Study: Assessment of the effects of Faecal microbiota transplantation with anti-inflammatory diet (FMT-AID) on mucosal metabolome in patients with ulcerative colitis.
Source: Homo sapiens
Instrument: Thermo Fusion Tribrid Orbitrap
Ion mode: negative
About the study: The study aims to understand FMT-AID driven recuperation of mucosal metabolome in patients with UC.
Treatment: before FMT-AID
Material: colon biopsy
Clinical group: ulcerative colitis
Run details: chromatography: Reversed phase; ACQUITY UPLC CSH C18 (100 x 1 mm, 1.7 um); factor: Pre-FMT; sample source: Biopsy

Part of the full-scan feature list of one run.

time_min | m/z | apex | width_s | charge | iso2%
4.69 | 379.0454 | 6.6e4 | 11 | 1 | -
4.69 | 563.1634 | 6.0e4 | 9 | 1 | -
4.69 | 433.0180 | 5.9e4 | 12 | 1 | -
4.69 | 281.0874 | 3.4e4 | 16 | - | -
4.69 | 281.0708 | 3.4e4 | 9 | - | -
4.69 | 611.1372 | 3.3e4 | 18 | 1 | -
4.69 | 282.0754 | 3.1e4 | 11 | - | -
4.69 | 439.0350 | 2.9e4 | 14 | - | -
4.69 | 447.9826 | 2.8e4 | 12 | - | -
4.69 | 585.1455 | 2.7e4 | 9 | - | -
4.69 | 238.9129 | 2.5e4 | 75 | - | -
4.69 | 489.2316 | 2.5e4 | 7 | - | -
4.69 | 402.9853 | 2.1e4 | 12 | - | -
4.69 | 281.1288 | 1.9e4 | 12 | - | -
4.69 | 269.1120 | 1.5e4 | 11 | - | -
4.69 | 319.0030 | 1.4e4 | 12 | - | -
4.69 | 319.0550 | 1.3e4 | 45 | - | -
4.69 | 507.0223 | 1.3e4 | 11 | - | -
4.69 | 366.0556 | 1.2e4 | 11 | - | -
4.69 | 263.0674 | 1.1e4 | 11 | - | -
4.69 | 281.0929 | 9.0e3 | 7 | - | -
4.69 | 161.0818 | 8.6e3 | 14 | - | -
4.69 | 151.0035 | 7.9e3 | 41 | - | -
4.69 | 352.0002 | 6.8e3 | 7 | - | -
4.72 | 158.0822 | 1.0e5 | 12 | - | -
4.72 | 314.1723 | 6.4e4 | 9 | - | -
4.72 | 225.0881 | 4.9e4 | 9 | - | -
4.72 | 429.9775 | 2.5e4 | 14 | - | -
4.72 | 401.0275 | 2.0e4 | 11 | - | -
4.72 | 501.0055 | 2.0e4 | 12 | - | -
4.72 | 423.0019 | 1.9e4 | 57 | - | -
4.72 | 383.0030 | 1.6e4 | 12 | - | -
4.72 | 607.1275 | 1.4e4 | 7 | - | -
4.72 | 255.0964 | 1.3e4 | 7 | - | -
4.72 | 333.0707 | 1.2e4 | 39 | - | -
4.72 | 319.0340 | 9.4e3 | 7 | - | -
4.72 | 361.0186 | 9.2e3 | 9 | - | -
4.72 | 70.2693 | 8.8e3 | 9 | - | -
4.72 | 377.9997 | 8.5e3 | 7 | - | -
4.72 | 515.9701 | 6.2e3 | 7 | - | -
4.75 | 187.1088 | 1.0e5 | 11 | 1 | -
4.75 | 281.0265 | 2.1e4 | 12 | - | -
4.75 | 235.0725 | 1.2e4 | 37 | - | -
4.75 | 426.0225 | 1.1e4 | 220 | - | -
4.75 | 285.1095 | 1.1e4 | 34 | - | -
4.75 | 113.0606 | 7.9e3 | 64 | - | -
4.75 | 224.0024 | 6.9e3 | 14 | - | -
4.75 | 251.9383 | 6.1e3 | 11 | - | -
4.78 | 309.1092 | 6.3e4 | 7 | - | -
4.78 | 267.0736 | 4.9e4 | 11 | - | -
4.78 | 374.1094 | 3.2e4 | 11 | - | -
4.78 | 449.5883 | 2.7e4 | 20 | 2 | -
4.78 | 302.1723 | 2.5e4 | 9 | - | -
4.78 | 187.0612 | 1.4e4 | 21 | - | -
4.78 | 279.1353 | 1.1e4 | 9 | - | -
4.78 | 183.0299 | 9.9e3 | 73 | - | -
4.78 | 173.0091 | 9.8e3 | 25 | - | -
4.78 | 202.0722 | 8.5e3 | 55 | - | -
4.78 | 116.9315 | 8.5e3 | 7 | - | -
4.81 | 91.0127 | 4.4e4 | 25 | - | -
4.81 | 221.0932 | 3.6e4 | 9 | - | -
4.81 | 231.1351 | 2.6e4 | 11 | - | -
4.81 | 376.0666 | 1.8e4 | 57 | - | -
4.81 | 640.1026 | 1.6e4 | 21 | - | -
4.81 | 95.0249 | 9.0e3 | 52 | - | -
4.84 | 251.1138 | 2.2e4 | 7 | - | -
4.84 | 531.3151 | 1.4e4 | 7 | - | -
4.84 | 304.0975 | 1.2e4 | 7 | - | -
4.84 | 205.9327 | 1.1e4 | 96 | - | -
4.84 | 109.0293 | 7.4e3 | 57 | - | -
4.84 | 211.9181 | 5.6e3 | 7 | - | -
4.87 | 259.1301 | 8.7e4 | 11 | 1 | -
4.87 | 153.0192 | 5.6e4 | 16 | - | -
4.87 | 90.9938 | 4.4e4 | 23 | - | -
4.87 | 368.1692 | 3.1e4 | 7 | - | -
4.87 | 300.1818 | 3.0e4 | 7 | - | -
4.87 | 146.9232 | 2.9e4 | 25 | - | -
4.87 | 380.1465 | 1.2e4 | 9 | - | -
4.87 | 281.1120 | 1.1e4 | 7 | - | -
4.90 | 245.1144 | 5.7e4 | 9 | - | -
4.90 | 345.1781 | 4.7e4 | 9 | - | -
4.90 | 156.0665 | 1.9e4 | 369 | - | -
4.90 | 227.1038 | 1.8e4 | 9 | - | -
4.90 | 275.0710 | 1.4e4 | 7 | - | -
4.90 | 139.0035 | 1.0e4 | 279 | - | -
4.90 | 195.9891 | 9.1e3 | 62 | - | -
4.90 | 201.1132 | 5.5e3 | 16 | - | -
4.93 | 286.0910 | 8.8e4 | 9 | - | -
4.93 | 277.1196 | 3.2e4 | 11 | - | -
4.93 | 457.5858 | 2.5e4 | 37 | 2 | -
4.93 | 357.0764 | 1.7e4 | 11 | - | -
4.93 | 207.0874 | 1.1e4 | 7 | - | -
4.93 | 187.9418 | 7.0e3 | 25 | - | -
4.96 | 396.1271 | 4.5e4 | 7 | - | -
4.96 | 473.2367 | 3.5e4 | 11 | - | -
4.96 | 449.1793 | 2.9e4 | 7 | - | -
4.96 | 88.0403 | 2.0e4 | 9 | - | -
4.96 | 352.8538 | 1.5e4 | 126 | - | -
4.96 | 348.0615 | 1.4e4 | 7 | - | -
4.99 | 206.0459 | 1.0e5 | 9 | - | -
4.99 | 549.0879 | 7.1e4 | 52 | 1 | -
4.99 | 275.0887 | 2.1e4 | 7 | - | -
4.99 | 486.2572 | 2.1e4 | 7 | - | -
4.99 | 229.8743 | 1.9e4 | 183 | - | -
4.99 | 100.0038 | 8.3e3 | 194 | - | -
4.99 | 140.0117 | 8.2e3 | 128 | - | -
4.99 | 208.9336 | 7.9e3 | 25 | - | -
4.99 | 112.0038 | 7.5e3 | 32 | - | -
4.99 | 186.9037 | 6.4e3 | 18 | - | -
4.99 | 183.0662 | 6.2e3 | 27 | - | -
5.02 | 438.0747 | 2.2e4 | 37 | - | -
5.02 | 123.0198 | 1.3e4 | 9 | - | -
5.02 | 157.9008 | 1.2e4 | 59 | - | -
5.02 | 514.8935 | 9.8e3 | 21 | - | -
5.02 | 160.0403 | 9.8e3 | 12 | - | -
5.02 | 132.0123 | 8.9e3 | 16 | - | -
5.02 | 437.8487 | 8.4e3 | 32 | - | -
5.02 | 221.0820 | 7.5e3 | 68 | - | -
5.02 | 160.9763 | 6.1e3 | 11 | - | -
5.05 | 222.9848 | 1.9e4 | 217 | - | -
5.05 | 479.1897 | 1.6e4 | 7 | - | -
5.05 | 184.0615 | 1.5e4 | 34 | - | -
5.05 | 443.8656 | 1.2e4 | 32 | - | -
5.05 | 208.9345 | 9.3e3 | 39 | - | -
5.05 | 184.9930 | 9.2e3 | 140 | - | -
5.05 | 286.9085 | 7.3e3 | 36 | - | -
5.08 | 430.2309 | 7.3e4 | 7 | 1 | -
5.08 | 353.8961 | 2.6e4 | 140 | - | -
5.08 | 284.9912 | 2.2e4 | 142 | - | -
5.08 | 376.0864 | 1.0e4 | 252 | - | -
5.08 | 161.0818 | 9.9e3 | 11 | - | -
5.08 | 403.8787 | 9.6e3 | 27 | - | -
5.08 | 316.8877 | 8.1e3 | 25 | - | -
5.08 | 283.9134 | 8.0e3 | 25 | - | -
5.08 | 252.9036 | 7.8e3 | 27 | - | -
5.08 | 73.0293 | 7.5e3 | 108 | - | -
5.08 | 232.9351 | 7.3e3 | 28 | - | -
5.08 | 190.9460 | 7.0e3 | 27 | - | -
5.08 | 150.0262 | 6.9e3 | 20 | - | -
5.08 | 150.9799 | 6.8e3 | 18 | - | -
5.08 | 231.8714 | 6.4e3 | 32 | - | -
5.11 | 118.9267 | 3.7e4 | 526 | - | -
5.11 | 727.4003 | 2.8e4 | 7 | - | -
5.11 | 196.9855 | 2.4e4 | 114 | - | -
5.11 | 145.9235 | 2.1e4 | 346 | - | -
5.11 | 291.8838 | 1.4e4 | 126 | - | -
5.11 | 779.3587 | 1.4e4 | 7 | - | -
5.11 | 274.1411 | 1.3e4 | 9 | - | -
5.11 | 154.0509 | 1.3e4 | 119 | - | -
5.11 | 371.1938 | 1.2e4 | 7 | - | -
5.11 | 508.8765 | 1.0e4 | 30 | - | -
5.11 | 125.0355 | 8.7e3 | 176 | - | -
5.11 | 336.8907 | 7.5e3 | 62 | - | -
5.11 | 320.8865 | 7.3e3 | 18 | - | -
5.11 | 330.8993 | 6.1e3 | 11 | - | -
5.11 | 226.9964 | 6.1e3 | 11 | - | -
5.14 | 588.1101 | 7.7e4 | 52 | 1 | -
5.14 | 253.1195 | 6.3e4 | 9 | - | -
5.14 | 248.0678 | 4.2e4 | 20 | - | -
5.14 | 318.1131 | 3.3e4 | 7 | - | -
5.14 | 498.2685 | 2.4e4 | 9 | - | -
5.14 | 583.3605 | 1.8e4 | 7 | - | -
5.14 | 392.1578 | 1.1e4 | 16 | - | -
5.14 | 116.9312 | 1.0e4 | 27 | - | -
5.14 | 222.9500 | 8.4e3 | 43 | - | -
5.14 | 115.0206 | 8.3e3 | 59 | - | -
5.17 | 415.2314 | 4.2e4 | 7 | - | -
5.17 | 126.0308 | 1.8e4 | 496 | - | -
5.17 | 216.0878 | 1.3e4 | 11 | - | -
5.17 | 233.9470 | 7.9e3 | 131 | - | -
5.17 | 232.9446 | 6.4e3 | 27 | - | -
5.20 | 251.1039 | 5.7e4 | 11 | - | -
5.20 | 288.1567 | 5.3e4 | 11 | - | -
5.20 | 176.0386 | 4.2e4 | 9 | - | -
5.20 | 149.0277 | 3.1e4 | 9 | - | -
5.20 | 189.0768 | 2.3e4 | 12 | - | -
5.20 | 645.2852 | 1.8e4 | 7 | - | -
5.20 | 278.1148 | 1.6e4 | 9 | - | -
5.20 | 212.9975 | 1.3e4 | 135 | - | -
5.20 | 95.0249 | 8.4e3 | 18 | - | -
5.20 | 240.9030 | 7.8e3 | 101 | - | -
5.20 | 291.8652 | 7.2e3 | 99 | - | -
5.20 | 649.0823 | 6.8e3 | 25 | - | -
5.20 | 174.9812 | 6.2e3 | 25 | - | -
5.20 | 90.9081 | 6.2e3 | 46 | - | -
5.23 | 91.0129 | 4.4e4 | 28 | - | -
5.23 | 233.0569 | 1.6e4 | 32 | - | -
5.23 | 373.1731 | 1.5e4 | 9 | - | -
5.23 | 489.5716 | 1.3e4 | 181 | - | -
5.23 | 268.8685 | 8.2e3 | 23 | - | -
5.23 | 271.9294 | 7.9e3 | 16 | - | -
5.23 | 138.9800 | 6.6e3 | 59 | - | -
5.26 | 364.1532 | 5.3e4 | 9 | - | -
5.26 | 482.2163 | 3.0e4 | 7 | - | -
5.26 | 335.1363 | 1.1e4 | 9 | - | -
5.26 | 325.9012 | 8.7e3 | 53 | - | -
5.26 | 156.0301 | 8.6e3 | 236 | - | -
5.26 | 228.9967 | 7.3e3 | 37 | - | -
5.26 | 232.9319 | 5.7e3 | 12 | - | -
5.26 | 160.0662 | 5.7e3 | 14 | - | -
